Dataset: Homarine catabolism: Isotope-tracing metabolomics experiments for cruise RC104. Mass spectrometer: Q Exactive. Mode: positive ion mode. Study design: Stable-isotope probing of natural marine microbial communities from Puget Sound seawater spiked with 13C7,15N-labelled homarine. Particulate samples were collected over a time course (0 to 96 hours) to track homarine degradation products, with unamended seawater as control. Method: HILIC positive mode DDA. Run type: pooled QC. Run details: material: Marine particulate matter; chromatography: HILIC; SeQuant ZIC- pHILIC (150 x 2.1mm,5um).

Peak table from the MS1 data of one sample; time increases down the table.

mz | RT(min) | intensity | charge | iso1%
199.0054 | 9.99 | 8.3e3 | - | -
73.5323 | 10.01 | 3.9e4 | - | -
68.0501 | 10.01 | 1.5e4 | - | -
293.9299 | 10.01 | 1.3e4 | - | -
580.5556 | 10.01 | 1.2e4 | - | -
188.0915 | 10.01 | 1.1e4 | - | -
725.0478 | 10.01 | 1.1e4 | - | -
664.0563 | 10.01 | 1.1e4 | - | -
102.5358 | 10.01 | 9.4e3 | - | -
601.0177 | 10.03 | 1.7e4 | - | -
164.1360 | 10.03 | 1.6e4 | - | -
236.0735 | 10.03 | 9.3e3 | - | -
213.9810 | 10.03 | 9.1e3 | - | -
84.0578 | 10.05 | 3.0e4 | - | -
107.0705 | 10.05 | 1.8e4 | - | -
217.0885 | 10.05 | 1.7e4 | - | -
575.0330 | 10.05 | 1.6e4 | - | -
98.0604 | 10.05 | 1.4e4 | - | -
199.1803 | 10.05 | 1.4e4 | - | -
550.5617 | 10.05 | 1.1e4 | - | -
193.1333 | 10.05 | 9.0e3 | - | -
174.9878 | 10.07 | 1.5e4 | - | -
182.9702 | 10.07 | 1.2e4 | - | -
115.5572 | 10.09 | 2.3e4 | - | -
99.0556 | 10.09 | 1.7e4 | - | -
165.1466 | 10.09 | 1.5e4 | - | -
202.0405 | 10.09 | 1.2e4 | - | -
472.5549 | 10.09 | 1.1e4 | - | -
90.5262 | 10.09 | 8.5e3 | - | -
135.0745 | 10.11 | 5.2e4 | - | -
135.0175 | 10.11 | 5.0e4 | - | -
190.1435 | 10.11 | 2.9e4 | - | -
555.5538 | 10.11 | 2.7e4 | - | -
114.1045 | 10.11 | 1.9e4 | - | -
179.1621 | 10.11 | 1.6e4 | - | -
242.2223 | 10.11 | 1.4e4 | - | -
135.0756 | 10.14 | 5.1e4 | - | -
95.0493 | 10.14 | 2.8e4 | - | -
181.9986 | 10.14 | 1.3e4 | - | -
135.1305 | 10.16 | 4.1e4 | - | -
61.0113 | 10.16 | 2.5e4 | - | -
134.9647 | 10.17 | 5.1e4 | - | -
660.0617 | 10.17 | 3.9e4 | - | -
141.0666 | 10.17 | 2.8e4 | - | -
714.0272 | 10.17 | 2.6e4 | - | -
600.0189 | 10.17 | 2.4e4 | - | -
577.5612 | 10.17 | 1.5e4 | - | -
120.0240 | 10.19 | 5.1e4 | - | -
714.5630 | 10.19 | 4.6e4 | - | -
114.0551 | 10.19 | 4.4e4 | - | -
471.5561 | 10.19 | 1.8e4 | - | -
215.0886 | 10.19 | 1.5e4 | - | -
182.9869 | 10.19 | 1.5e4 | - | -
123.6422 | 10.19 | 1.3e4 | - | -
73.0290 | 10.21 | 4.1e4 | - | -
135.4528 | 10.21 | 3.6e4 | - | -
134.6435 | 10.21 | 3.4e4 | - | -
875.5702 | 10.21 | 3.3e4 | - | -
138.0218 | 10.21 | 3.2e4 | - | -
115.0601 | 10.21 | 2.9e4 | - | -
62.0192 | 10.21 | 2.7e4 | - | -
817.0748 | 10.21 | 2.7e4 | - | -
126.0374 | 10.21 | 2.4e4 | - | -
200.9619 | 10.21 | 2.0e4 | - | -
139.0421 | 10.21 | 1.9e4 | - | -
143.0638 | 10.21 | 1.8e4 | - | -
179.0734 | 10.23 | 5.3e4 | - | -
878.0660 | 10.23 | 4.8e4 | - | -
82.5376 | 10.23 | 4.3e4 | - | -
722.0149 | 10.23 | 3.8e4 | - | -
554.5552 | 10.23 | 3.7e4 | - | -
823.0662 | 10.23 | 3.0e4 | - | -
874.5714 | 10.23 | 2.7e4 | - | -
90.0611 | 10.23 | 2.6e4 | - | -
88.0220 | 10.23 | 2.4e4 | - | -
449.0485 | 10.23 | 2.1e4 | - | -
760.0265 | 10.23 | 1.7e4 | - | -
869.0792 | 10.26 | 3.9e4 | - | -
135.0231 | 10.26 | 3.6e4 | - | -
135.0695 | 10.26 | 3.3e4 | - | -
105.0450 | 10.26 | 2.4e4 | - | -
135.0840 | 10.26 | 2.1e4 | - | -
173.0589 | 10.26 | 1.7e4 | - | -
216.0939 | 10.26 | 1.3e4 | - | -
604.0637 | 10.28 | 5.3e4 | - | -
417.5543 | 10.28 | 4.9e4 | - | -
105.0904 | 10.28 | 3.6e4 | - | -
232.0435 | 10.28 | 3.0e4 | - | -
95.5459 | 10.28 | 2.8e4 | - | -
397.0439 | 10.28 | 2.7e4 | - | -
136.0214 | 10.28 | 2.0e4 | - | -
86.0969 | 10.28 | 1.8e4 | - | -
175.1228 | 10.28 | 1.6e4 | - | -
125.0709 | 10.28 | 1.4e4 | - | -
716.0244 | 10.30 | 5.0e4 | - | -
603.0648 | 10.30 | 4.6e4 | - | -
658.0653 | 10.30 | 4.0e4 | - | -
365.5498 | 10.30 | 3.9e4 | - | -
197.0099 | 10.30 | 2.6e4 | - | -
95.0494 | 10.30 | 2.4e4 | - | -
879.0646 | 10.30 | 2.1e4 | - | -
107.0875 | 10.30 | 1.6e4 | - | -
141.0001 | 10.32 | 5.1e4 | - | -
341.0449 | 10.32 | 4.7e4 | - | -
503.0503 | 10.32 | 4.3e4 | - | -
421.5481 | 10.32 | 3.9e4 | - | -
135.1298 | 10.32 | 3.9e4 | - | -
84.0578 | 10.32 | 3.4e4 | - | -
662.0592 | 10.32 | 2.8e4 | - | -
495.0624 | 10.32 | 2.7e4 | - | -
124.0063 | 10.32 | 2.7e4 | - | -
762.0240 | 10.32 | 1.4e4 | - | -
311.5480 | 10.34 | 5.3e4 | - | -
553.5564 | 10.34 | 4.7e4 | - | -
366.5482 | 10.34 | 3.9e4 | - | -
711.5673 | 10.34 | 3.6e4 | - | -
873.5721 | 10.34 | 3.0e4 | - | -
558.0503 | 10.34 | 2.2e4 | - | -
215.0889 | 10.34 | 1.9e4 | - | -
871.5761 | 10.34 | 1.9e4 | - | -
473.5528 | 10.34 | 1.7e4 | - | -
185.1282 | 10.34 | 1.7e4 | - | -
128.6873 | 10.34 | 1.6e4 | - | -
505.0474 | 10.34 | 1.2e4 | - | -
821.0688 | 10.36 | 4.4e4 | - | -
872.5748 | 10.36 | 3.1e4 | - | -
162.0953 | 10.36 | 2.4e4 | - | -
394.0479 | 10.36 | 2.2e4 | - | -
580.5576 | 10.36 | 1.9e4 | - | -
234.0406 | 10.36 | 1.5e4 | - | -
198.1275 | 10.36 | 1.5e4 | - | -
165.1466 | 10.36 | 1.4e4 | - | -
343.0414 | 10.36 | 1.1e4 | - | -
551.5596 | 10.38 | 3.9e4 | - | -
364.5512 | 10.38 | 2.8e4 | - | -
550.5610 | 10.38 | 1.9e4 | - | -
180.0374 | 10.38 | 1.8e4 | - | -
601.0178 | 10.38 | 1.7e4 | - | -
717.5597 | 10.38 | 1.3e4 | - | -
97.0400 | 10.38 | 1.1e4 | - | -
713.5649 | 10.40 | 5.2e4 | - | -
389.0557 | 10.40 | 4.8e4 | - | -
552.5580 | 10.40 | 4.6e4 | - | -
712.5658 | 10.40 | 4.3e4 | - | -
610.0545 | 10.40 | 2.7e4 | - | -
656.0680 | 10.40 | 2.7e4 | - | -
761.0267 | 10.40 | 2.1e4 | - | -
363.5524 | 10.40 | 2.1e4 | - | -
235.2128 | 10.40 | 9.8e3 | - | -
123.6413 | 10.40 | 9.8e3 | - | -
289.0407 | 10.42 | 3.6e4 | - | -
715.5619 | 10.42 | 3.5e4 | - | -
310.5495 | 10.42 | 3.3e4 | - | -
739.0999 | 10.42 | 2.8e4 | - | -
664.0568 | 10.42 | 2.7e4 | - | -
741.0968 | 10.42 | 2.5e4 | - | -
73.0347 | 10.42 | 2.2e4 | - | -
340.1225 | 10.42 | 1.6e4 | - | -
105.0742 | 10.42 | 1.6e4 | - | -
258.9894 | 10.42 | 1.1e4 | - | -
819.0715 | 10.44 | 3.6e4 | - | -
367.5468 | 10.44 | 2.6e4 | - | -
722.0513 | 10.44 | 2.1e4 | - | -
314.5436 | 10.44 | 1.8e4 | - | -
472.5542 | 10.44 | 1.8e4 | - | -
343.0050 | 10.44 | 1.6e4 | - | -
66.0345 | 10.44 | 1.3e4 | - | -
274.2735 | 10.46 | 1.9e4 | - | -
313.5451 | 10.49 | 3.4e4 | - | -
262.1453 | 10.49 | 3.0e4 | - | -
238.1558 | 10.49 | 2.9e4 | - | -
182.9870 | 10.49 | 1.9e4 | - | -
725.0478 | 10.49 | 1.8e4 | - | -
223.9541 | 10.49 | 1.7e4 | - | -
556.5520 | 10.49 | 1.6e4 | - | -
868.0816 | 10.49 | 1.5e4 | - | -
161.0959 | 10.49 | 1.1e4 | - | -
344.0408 | 10.51 | 4.6e4 | - | -
392.0510 | 10.51 | 3.5e4 | - | -
416.5557 | 10.51 | 2.7e4 | - | -
875.5699 | 10.51 | 1.7e4 | - | -
602.0162 | 10.51 | 1.6e4 | - | -
578.5588 | 10.51 | 1.5e4 | - | -
577.5618 | 10.51 | 1.3e4 | - | -
84.0578 | 10.53 | 3.0e4 | - | -
127.0390 | 10.53 | 2.2e4 | - | -
167.9574 | 10.53 | 1.6e4 | - | -
125.1073 | 10.53 | 1.5e4 | - | -
743.0939 | 10.55 | 2.7e4 | - | -
222.1156 | 10.55 | 1.2e4 | - | -
133.0634 | 10.55 | 1.2e4 | - | -
200.0012 | 10.55 | 1.1e4 | - | -
145.0494 | 10.57 | 2.1e4 | - | -
611.0534 | 10.57 | 1.7e4 | - | -
422.5470 | 10.57 | 1.6e4 | - | -
360.5064 | 10.57 | 1.4e4 | - | -
158.1174 | 10.57 | 1.3e4 | - | -
760.0276 | 10.57 | 1.3e4 | - | -
173.9914 | 10.57 | 1.2e4 | - | -
193.1333 | 10.57 | 1.1e4 | - | -
